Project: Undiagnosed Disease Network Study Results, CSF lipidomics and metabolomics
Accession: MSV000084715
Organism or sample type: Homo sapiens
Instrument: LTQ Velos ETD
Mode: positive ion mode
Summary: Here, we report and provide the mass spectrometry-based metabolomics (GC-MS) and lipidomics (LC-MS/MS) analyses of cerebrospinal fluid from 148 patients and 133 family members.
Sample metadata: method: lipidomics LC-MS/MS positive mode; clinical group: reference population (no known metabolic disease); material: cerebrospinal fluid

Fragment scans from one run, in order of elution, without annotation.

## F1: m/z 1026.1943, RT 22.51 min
m/z: 905.2078, 906.1823, 992.7217, 994.0994, 1009.3353, 1010.2499
relative abundance: 4, 14, 4, 100, 6, 18

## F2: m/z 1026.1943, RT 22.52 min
m/z: 147.0660, 149.0452, 221.0849, 225.0435, 239.0955, 281.0520, 299.0623, 341.0186, 400.9856, 460.9524, 475.0045, 534.9716, 594.9385, 608.9904, 654.9047, 668.9574, 728.9243, 742.9777
relative abundance: 22, 66, 51, 15, 14, 20, 13, 16, 28, 33, 10, 38, 50, 15, 33, 18, 100, 25

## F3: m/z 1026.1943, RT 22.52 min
m/z: 905.0403, 993.0533, 1009.0754
relative abundance: 19, 100, 21

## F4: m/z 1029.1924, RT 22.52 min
m/z: 147.0660, 149.0450, 221.0845, 222.0857, 225.0440, 281.0515, 400.9845, 461.9524, 536.9704, 595.9382, 596.9372, 597.9349, 656.9020, 657.9028, 729.9257, 730.9221, 731.9218, 745.9728
relative abundance: 30, 100, 65, 20, 21, 22, 20, 21, 23, 22, 39, 30, 20, 21, 36, 69, 90, 22

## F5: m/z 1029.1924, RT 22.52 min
m/z: 907.2457, 908.1627, 995.3443, 996.2164, 996.8224, 1011.2559, 1012.2098
relative abundance: 6, 17, 31, 100, 3, 9, 23

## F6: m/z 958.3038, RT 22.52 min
m/z: 163.0609, 207.0345, 207.0690, 209.0650, 223.0645, 224.0645, 225.0611, 237.0800, 238.0807, 239.0766, 240.0773, 241.0732, 311.1009, 312.0984, 313.0977, 314.0966
relative abundance: 5, 2, 3, 3, 5, 3, 4, 100, 54, 87, 29, 12, 5, 3, 6, 2

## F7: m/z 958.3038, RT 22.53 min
m/z: 237.0823, 238.1018, 239.0622, 906.7585, 908.2549, 909.2632
relative abundance: 6, 4, 6, 3, 50, 100

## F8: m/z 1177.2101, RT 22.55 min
m/z: 878.9404, 906.9586, 952.9300, 967.1317, 981.3288, 1040.2581, 1041.0984, 1054.5094, 1055.1532, 1070.0094, 1071.3105, 1128.9856, 1141.9779, 1143.0787, 1144.5778, 1145.1857, 1159.3147, 1160.9762
relative abundance: 3, 3, 4, 10, 2, 5, 29, 6, 11, 3, 3, 65, 10, 100, 4, 17, 3, 63

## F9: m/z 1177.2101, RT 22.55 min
m/z: 952.0999, 965.2734, 966.0815, 1039.1261, 1040.1157, 1053.3441, 1054.1893, 1070.1526, 1091.5457, 1128.0472, 1141.9757, 1143.9921, 1159.0070, 1160.1417
relative abundance: 4, 3, 5, 9, 42, 6, 11, 6, 2, 70, 100, 23, 8, 68

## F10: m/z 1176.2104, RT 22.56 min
m/z: 877.0209, 950.9884, 965.0173, 1038.9174, 1053.0477, 1069.1101, 1127.0651, 1140.4485, 1141.2020, 1142.2272, 1143.0697, 1158.9879, 1159.7324
relative abundance: 5, 7, 8, 36, 15, 4, 52, 18, 100, 4, 19, 62, 2

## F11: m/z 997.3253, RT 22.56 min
m/z: 626.0620, 746.1281, 747.2874, 775.1510, 820.1437, 822.1514, 831.9664, 833.1762, 834.1959, 835.1462, 835.9466, 907.2397, 908.2277, 909.1302, 910.0593, 912.5330, 938.8985, 962.1136
relative abundance: 5, 3, 3, 5, 6, 4, 4, 8, 4, 14, 4, 17, 24, 100, 15, 4, 3, 4

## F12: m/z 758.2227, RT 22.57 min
m/z: 147.0663, 149.0455, 207.0332, 221.0853, 225.0438, 239.0960, 281.0523, 282.0527, 285.0108, 299.0628, 326.9672, 341.0192, 342.0197, 344.9778, 355.0714, 359.0301, 415.0385, 429.0904
relative abundance: 18, 56, 10, 49, 26, 12, 100, 11, 11, 59, 12, 70, 10, 14, 43, 43, 53, 15

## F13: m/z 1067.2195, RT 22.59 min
m/z: 621.4952, 737.4834, 756.3622, 785.7259, 786.4348, 810.7578, 813.8091, 817.1574, 891.1791, 905.0547, 917.3548, 957.3157, 979.0938, 982.6375, 1028.7977, 1030.8889, 1049.0172, 1049.8816
relative abundance: 28, 19, 29, 28, 13, 17, 42, 14, 34, 14, 14, 29, 100, 17, 19, 17, 68, 19

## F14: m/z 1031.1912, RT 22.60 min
m/z: 908.1071, 909.1411, 910.1023, 996.5699, 997.3625, 998.1747, 1012.6009, 1013.3195, 1014.1974, 1031.2026
relative abundance: 3, 7, 15, 9, 39, 100, 3, 13, 24, 16

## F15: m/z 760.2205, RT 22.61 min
m/z: 147.0660, 149.0452, 221.0848, 225.0434, 281.0518, 282.0523, 283.0490, 299.0623, 300.0630, 341.0186, 342.0191, 343.0165, 355.0708, 359.0296, 361.0272, 415.0371, 416.0385, 417.0356
relative abundance: 27, 76, 58, 30, 100, 46, 37, 59, 26, 58, 36, 36, 35, 39, 24, 34, 31, 35

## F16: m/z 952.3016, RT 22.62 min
m/z: 237.0319, 311.0571, 607.1326, 681.1661, 901.7466, 902.6476, 903.2684
relative abundance: 13, 2, 3, 5, 2, 15, 100

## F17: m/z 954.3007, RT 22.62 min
m/z: 163.0607, 207.0698, 223.0643, 237.0798, 238.0804, 239.0763, 311.0985
relative abundance: 4, 3, 4, 100, 23, 17, 5

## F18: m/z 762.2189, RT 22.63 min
m/z: 147.0659, 149.0452, 221.0849, 225.0434, 281.0518, 282.0522, 283.0492, 299.0624, 300.0629, 301.0599, 341.0183, 342.0191, 343.0162, 344.0167, 357.0685, 361.0271, 417.0355, 418.0363
relative abundance: 32, 100, 62, 33, 84, 63, 76, 50, 36, 49, 40, 45, 60, 30, 32, 45, 46, 32

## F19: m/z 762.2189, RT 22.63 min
m/z: 281.0869, 282.0840, 283.0561, 284.0583, 299.0704, 301.0871, 343.0439, 357.0995, 429.1016, 430.1346, 431.1077, 432.1037, 433.0858, 503.1378, 504.1268, 505.1709, 506.1475, 507.1219
relative abundance: 67, 55, 80, 28, 13, 16, 15, 15, 17, 27, 56, 35, 26, 16, 45, 100, 88, 66

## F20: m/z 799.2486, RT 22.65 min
m/z: 184.1230, 338.1053, 396.1550, 521.4340, 547.5073, 637.4193, 714.8292, 738.5712, 739.6506, 740.7000, 781.7421
relative abundance: 100, 2, 3, 4, 4, 3, 2, 4, 6, 5, 26

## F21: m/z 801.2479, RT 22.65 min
m/z: 184.1434, 185.1476, 199.0952, 309.1960, 400.2016, 435.4388, 467.2626, 563.5302, 567.4019, 568.3083, 757.5398, 779.5273, 783.8444, 786.8099
relative abundance: 100, 35, 2, 3, 7, 4, 6, 4, 7, 4, 13, 8, 9, 6

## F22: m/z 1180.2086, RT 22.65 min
m/z: 954.1946, 955.0186, 968.3604, 969.1604, 1041.1012, 1042.2358, 1043.1312, 1056.1940, 1057.1992, 1059.2028, 1072.2261, 1073.2397, 1131.0967, 1145.2129, 1147.2064, 1163.0974
relative abundance: 2, 7, 3, 7, 2, 12, 46, 4, 10, 5, 2, 6, 68, 100, 12, 32

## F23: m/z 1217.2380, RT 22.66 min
m/z: 573.0857, 574.4241, 770.7775, 793.5159, 795.4754, 805.5926, 821.8404, 961.6454, 1114.5100, 1120.0343, 1129.7761, 1133.9852, 1158.0233, 1162.0399, 1162.7567, 1175.1168, 1199.6350, 1203.7550
relative abundance: 46, 70, 90, 94, 41, 47, 33, 81, 94, 58, 30, 54, 70, 100, 35, 40, 57, 33

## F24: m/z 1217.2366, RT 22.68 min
m/z: 569.4145, 695.6349, 698.9855, 797.7112, 836.7831, 845.0363, 1017.6130, 1050.9426, 1052.6329, 1054.4862, 1085.4165, 1113.8314, 1129.3041, 1132.6036, 1135.8325, 1179.3904, 1180.6014, 1200.1606
relative abundance: 36, 35, 35, 74, 56, 48, 57, 48, 100, 31, 36, 54, 55, 33, 34, 35, 70, 85

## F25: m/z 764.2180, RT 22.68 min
m/z: 149.0452, 151.0419, 221.0854, 223.0811, 281.0515, 282.0524, 283.0490, 284.0496, 285.0464, 301.0596, 302.0602, 343.0158, 344.0172, 345.0143, 361.0275, 363.0254, 417.0346, 419.0331
relative abundance: 79, 54, 34, 43, 31, 32, 100, 51, 49, 69, 31, 69, 39, 39, 33, 29, 33, 36

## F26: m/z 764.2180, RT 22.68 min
m/z: 281.0611, 282.0336, 283.0472, 284.0208, 285.0195, 286.0726, 343.0716, 431.1049, 432.0902, 433.0929, 434.1074, 435.0360, 505.0919, 506.1884, 507.1361, 508.1199, 509.0851, 746.9848
relative abundance: 32, 34, 77, 46, 44, 13, 14, 36, 32, 52, 22, 17, 40, 50, 100, 51, 59, 24

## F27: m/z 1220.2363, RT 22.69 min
m/z: 513.2827, 575.3188, 593.3768, 739.5863, 1058.8456, 1104.9517, 1108.0135, 1178.3485, 1202.6039
relative abundance: 6, 11, 100, 5, 4, 7, 5, 3, 6

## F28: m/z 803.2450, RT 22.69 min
m/z: 184.1628, 401.0027, 414.1648, 415.2768, 461.0165, 639.6284, 661.6309, 662.5831, 678.4808, 679.5537, 680.5825, 707.4387, 714.9003, 715.9672, 747.7493, 759.6731, 760.6053, 785.8609
relative abundance: 30, 9, 8, 5, 7, 2, 15, 11, 2, 18, 7, 3, 20, 13, 5, 100, 41, 9

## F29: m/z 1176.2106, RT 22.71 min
m/z: 744.0779, 952.0450, 965.1105, 966.1145, 1039.2120, 1040.1544, 1053.0046, 1054.1246, 1068.9764, 1070.1549, 1127.5424, 1128.1880, 1142.0626, 1143.9965, 1159.2206, 1160.2733
relative abundance: 2, 6, 2, 11, 6, 35, 2, 12, 2, 9, 4, 48, 100, 23, 5, 19

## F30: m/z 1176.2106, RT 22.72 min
m/z: 950.9154, 964.9777, 1039.0565, 1053.0681, 1069.1400, 1125.8179, 1127.0339, 1141.0155, 1143.0304, 1159.0828
relative abundance: 9, 14, 50, 16, 11, 4, 59, 100, 21, 20

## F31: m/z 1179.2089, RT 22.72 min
m/z: 953.9714, 967.1754, 968.0952, 1040.9133, 1042.0946, 1055.2915, 1056.1089, 1057.9952, 1070.8457, 1072.1993, 1119.3027, 1129.4644, 1130.0815, 1143.2792, 1144.1196, 1145.3545, 1146.1628, 1162.0139
relative abundance: 2, 4, 5, 10, 44, 3, 9, 3, 2, 7, 2, 8, 53, 14, 100, 5, 16, 14

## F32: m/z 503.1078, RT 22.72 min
m/z: 147.0659, 149.0451, 167.0558, 221.0846, 225.0441, 239.0956, 281.0518, 299.0621, 324.9868, 326.9668, 341.0183, 344.9769, 359.0296, 399.0019, 415.0377
relative abundance: 33, 100, 11, 28, 2, 6, 97, 57, 3, 29, 18, 38, 12, 2, 29

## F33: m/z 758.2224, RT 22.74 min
m/z: 147.0659, 149.0452, 167.0559, 207.0327, 221.0848, 225.0433, 239.0957, 281.0519, 285.0106, 299.0623, 326.9666, 341.0186, 344.9772, 355.0707, 359.0294, 415.0377, 429.0895, 475.0054
relative abundance: 17, 55, 7, 10, 47, 25, 13, 100, 11, 62, 11, 70, 14, 43, 44, 52, 16, 7

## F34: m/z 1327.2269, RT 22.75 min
m/z: 1026.9436, 1071.1383, 1100.2964, 1101.0461, 1115.0580, 1130.1666, 1187.1558, 1188.2692, 1189.2303, 1203.0734, 1204.2570, 1205.2758, 1219.8578, 1221.1128, 1221.9534, 1242.8436, 1277.1079, 1293.1130
relative abundance: 13, 4, 9, 31, 29, 7, 5, 24, 72, 14, 10, 11, 10, 84, 5, 6, 100, 49

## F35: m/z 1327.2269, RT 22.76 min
m/z: 665.5961, 1012.1310, 1025.3073, 1099.1893, 1100.1296, 1113.1118, 1114.1241, 1174.2184, 1187.2576, 1188.1022, 1202.0385, 1203.2535, 1204.1786, 1219.2334, 1220.1597, 1275.2609, 1276.1891, 1292.2081
relative abundance: 4, 5, 7, 8, 39, 5, 24, 6, 23, 100, 22, 7, 24, 26, 61, 22, 98, 64

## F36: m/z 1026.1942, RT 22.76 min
m/z: 147.0659, 149.0451, 221.0849, 222.0854, 225.0432, 281.0516, 400.9854, 401.9864, 460.9519, 461.9529, 534.9717, 535.9716, 594.9388, 595.9376, 655.9068, 728.9247, 729.9254, 743.9771
relative abundance: 30, 100, 64, 17, 28, 23, 33, 19, 33, 22, 31, 25, 34, 37, 28, 41, 92, 22

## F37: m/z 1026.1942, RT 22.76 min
m/z: 832.0336, 905.0423, 906.0414, 993.2964, 994.0851, 1009.2212, 1010.1033
relative abundance: 4, 5, 25, 19, 97, 20, 100

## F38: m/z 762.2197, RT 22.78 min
m/z: 147.0658, 149.0451, 151.0417, 221.0846, 223.0806, 281.0516, 282.0523, 283.0490, 299.0618, 300.0634, 301.0596, 341.0183, 342.0182, 343.0158, 344.0154, 357.0677, 361.0262, 417.0352
relative abundance: 31, 100, 28, 49, 42, 83, 56, 86, 50, 38, 58, 40, 30, 75, 29, 34, 42, 56

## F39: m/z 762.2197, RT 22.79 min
m/z: 281.0508, 282.0597, 283.0522, 284.0511, 301.0197, 343.0313, 357.0897, 429.1988, 430.1664, 431.1603, 432.1811, 433.1496, 504.1184, 505.1112, 506.1300, 507.1464, 638.7103, 745.2018
relative abundance: 60, 51, 97, 44, 21, 16, 20, 18, 35, 66, 27, 35, 28, 96, 88, 100, 17, 18

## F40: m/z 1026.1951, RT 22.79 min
m/z: 147.0660, 149.0451, 221.0848, 225.0434, 239.0955, 281.0515, 299.0621, 326.9658, 341.0177, 400.9857, 460.9514, 534.9714, 594.9384, 608.9917, 654.9050, 668.9570, 728.9241, 742.9767
relative abundance: 26, 79, 61, 24, 15, 23, 15, 13, 16, 31, 37, 46, 53, 15, 44, 19, 100, 20

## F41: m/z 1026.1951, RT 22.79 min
m/z: 817.0360, 831.0462, 905.0610, 992.2669, 993.1334, 1008.2577, 1009.1251, 1010.0327
relative abundance: 2, 4, 29, 11, 93, 16, 100, 2

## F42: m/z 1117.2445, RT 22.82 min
m/z: 863.7063, 906.1601, 907.3829, 980.5776, 981.1843, 994.2426, 995.3133, 1011.2924, 1061.7128, 1067.5229, 1068.3394, 1069.2760, 1074.9556, 1076.3129, 1083.3926, 1085.2689, 1100.3085, 1101.1483
relative abundance: 5, 6, 15, 6, 47, 7, 100, 11, 7, 6, 5, 86, 14, 10, 50, 35, 26, 38

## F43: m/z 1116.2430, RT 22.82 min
m/z: 805.9319, 817.2124, 891.1782, 905.2401, 979.1450, 992.2548, 993.3148, 1009.2513, 1028.1305, 1031.4427, 1067.0079, 1067.6191, 1077.0189, 1080.7124, 1081.4282, 1083.1062, 1098.3063, 1099.2930
relative abundance: 6, 7, 11, 15, 42, 16, 96, 23, 23, 7, 100, 5, 5, 13, 30, 33, 15, 67

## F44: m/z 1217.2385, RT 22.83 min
m/z: 513.1624, 593.3898, 627.5774, 649.6052, 849.4882, 886.4046, 983.2555, 1043.4122, 1075.7157, 1105.4135, 1115.0233, 1131.3145, 1134.4353, 1156.9424, 1159.7087, 1166.1492, 1178.6846, 1202.2390
relative abundance: 4, 100, 2, 3, 3, 2, 5, 2, 4, 3, 6, 4, 5, 2, 5, 3, 3, 6

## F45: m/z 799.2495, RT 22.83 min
m/z: 184.0249, 547.3906, 563.4158, 658.7501, 739.5829, 740.7546, 781.6441
relative abundance: 100, 8, 3, 5, 8, 2, 19

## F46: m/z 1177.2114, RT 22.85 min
m/z: 509.3212, 953.1274, 966.0898, 967.0749, 1039.1185, 1041.0283, 1054.5354, 1055.1870, 1056.7897, 1070.3528, 1071.1962, 1128.3319, 1129.0906, 1143.2075, 1144.4685, 1145.2490, 1161.0104, 1161.9763
relative abundance: 2, 3, 2, 4, 3, 28, 6, 8, 2, 3, 19, 7, 44, 26, 5, 18, 100, 3

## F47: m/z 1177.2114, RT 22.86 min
m/z: 509.2319, 832.0312, 877.9183, 965.9143, 1027.1036, 1039.4432, 1040.2249, 1054.2134, 1069.0333, 1070.2043, 1071.4642, 1128.1810, 1141.3862, 1142.3319, 1144.0150, 1160.0273, 1160.7238, 1161.5649
relative abundance: 4, 3, 4, 12, 3, 8, 17, 7, 5, 21, 5, 68, 8, 22, 30, 100, 4, 7

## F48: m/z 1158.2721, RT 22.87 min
m/z: 513.1779, 580.3538, 731.5317, 831.0251, 862.6032, 866.9653, 937.9218, 951.2687, 964.7686, 1053.1857, 1055.0801, 1069.3943, 1071.1216, 1074.5444, 1114.9124, 1133.7012, 1140.6266, 1141.6610
relative abundance: 37, 38, 37, 27, 30, 39, 46, 32, 44, 24, 28, 80, 100, 44, 27, 31, 78, 27

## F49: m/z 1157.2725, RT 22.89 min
m/z: 381.3301, 407.4730, 488.3002, 505.4218, 506.2814, 507.5002, 773.6180, 777.6257, 828.8830, 875.4869, 915.6794, 996.3729, 1051.6331, 1071.0791, 1082.6632, 1099.7419, 1112.3033
relative abundance: 29, 22, 15, 39, 38, 11, 37, 28, 25, 6, 28, 100, 14, 52, 16, 16, 62

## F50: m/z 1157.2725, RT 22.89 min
m/z: 503.2160, 505.3082, 506.2742, 774.8311, 822.8856, 823.9435, 828.6031, 829.7278, 867.6758, 874.7436, 875.5685, 1025.7197, 1073.0592, 1099.9146, 1105.0437, 1113.8998, 1125.3600, 1139.0240
relative abundance: 16, 100, 65, 11, 12, 13, 13, 24, 12, 16, 17, 18, 35, 22, 13, 14, 16, 29

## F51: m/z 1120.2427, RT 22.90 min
m/z: 980.9249, 981.8882, 983.3148, 984.4363, 995.7587, 996.6157, 997.2851, 1013.3589, 1062.1078, 1062.8206, 1070.5066, 1071.3247, 1076.0981, 1084.3480, 1085.2273, 1087.1813, 1102.4005, 1103.2844
relative abundance: 11, 11, 33, 11, 11, 26, 57, 14, 11, 20, 29, 91, 19, 11, 37, 38, 25, 100

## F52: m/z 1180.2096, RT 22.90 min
m/z: 814.6342, 880.0858, 954.0405, 956.5531, 968.0634, 969.1756, 1041.9530, 1042.8711, 1056.4177, 1063.8026, 1073.1332, 1090.0623, 1129.9279, 1131.2092, 1145.2876, 1147.2147, 1163.1096, 1164.2518
relative abundance: 4, 7, 11, 4, 9, 5, 5, 9, 5, 5, 24, 5, 8, 41, 21, 15, 100, 4

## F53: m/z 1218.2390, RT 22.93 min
m/z: 571.4075, 573.2401, 592.3062, 805.1736, 820.0743, 838.7670, 879.5098, 934.4615, 968.2567, 1012.9298, 1030.7997, 1042.3752, 1048.5994, 1081.7736, 1130.2474, 1158.2494, 1158.9532, 1159.9584
relative abundance: 48, 100, 9, 29, 38, 14, 27, 19, 11, 17, 25, 22, 38, 12, 68, 9, 29, 10

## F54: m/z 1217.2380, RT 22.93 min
m/z: 573.2112, 737.2565, 887.6000, 906.2969, 920.3685, 926.5253, 933.8069, 952.8058, 963.0477, 978.8966, 1040.2743, 1055.0452, 1067.6653, 1127.1976, 1129.3257, 1132.7035, 1144.7299, 1180.9835
relative abundance: 100, 14, 9, 19, 9, 17, 25, 17, 8, 21, 8, 32, 55, 17, 92, 14, 11, 9

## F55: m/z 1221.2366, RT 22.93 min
m/z: 534.8862, 571.6678, 593.2255, 594.4947, 595.1966, 955.1208, 1045.7646, 1058.9440, 1067.0363, 1093.0201, 1117.1732, 1160.9612, 1162.7562, 1163.8560, 1165.0800, 1176.8682, 1185.6897, 1203.1792
relative abundance: 20, 44, 37, 100, 39, 12, 74, 11, 12, 33, 19, 34, 24, 41, 37, 55, 19, 8

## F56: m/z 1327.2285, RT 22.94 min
m/z: 967.1760, 1027.0183, 1100.5326, 1101.2158, 1114.2494, 1115.1316, 1175.1553, 1189.1023, 1203.0723, 1205.3281, 1220.2380, 1221.2468, 1263.2465, 1276.6204, 1277.2688, 1293.1704, 1294.1141, 1311.1439
relative abundance: 7, 6, 19, 38, 10, 12, 9, 90, 32, 29, 21, 49, 6, 25, 100, 77, 6, 6

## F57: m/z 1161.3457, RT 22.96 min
m/z: 266.9677, 281.0096, 355.1064, 356.0971, 357.0638, 371.0547, 429.0841, 430.1199, 431.0361, 446.2029, 503.1501, 504.2139, 505.2682, 518.3800, 653.1680, 1111.6447, 1112.9928, 1127.3086
relative abundance: 7, 9, 13, 14, 5, 15, 41, 22, 16, 9, 5, 5, 7, 10, 6, 12, 100, 17

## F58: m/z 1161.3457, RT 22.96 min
m/z: 267.0674, 341.1527, 342.0764, 355.0530, 355.9223, 429.0881, 430.0520, 503.2664, 504.0650, 577.0226, 593.3290, 703.5173, 937.8827, 938.9639, 1094.2084, 1110.2853, 1112.1891, 1126.4360
relative abundance: 7, 12, 4, 9, 6, 19, 21, 16, 12, 5, 6, 8, 6, 4, 4, 5, 100, 26

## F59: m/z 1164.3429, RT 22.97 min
m/z: 267.0239, 282.0024, 340.9747, 356.3494, 371.0049, 429.1453, 430.1017, 433.1038, 450.1525, 502.9757, 505.1428, 506.0751, 507.3823, 844.7767, 1114.3396, 1115.2612, 1128.3401, 1129.4036
relative abundance: 23, 19, 21, 26, 17, 27, 17, 13, 12, 19, 27, 23, 12, 16, 64, 100, 15, 19

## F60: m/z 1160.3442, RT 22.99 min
m/z: 268.8781, 281.0648, 299.0135, 325.1665, 341.0915, 355.0731, 371.2389, 415.0280, 429.1114, 503.1311, 650.8660, 726.5023, 836.9153, 968.3365, 1101.0814, 1110.3347, 1111.3126, 1125.4772
relative abundance: 4, 10, 4, 4, 5, 35, 5, 4, 59, 14, 4, 5, 4, 7, 4, 33, 100, 24
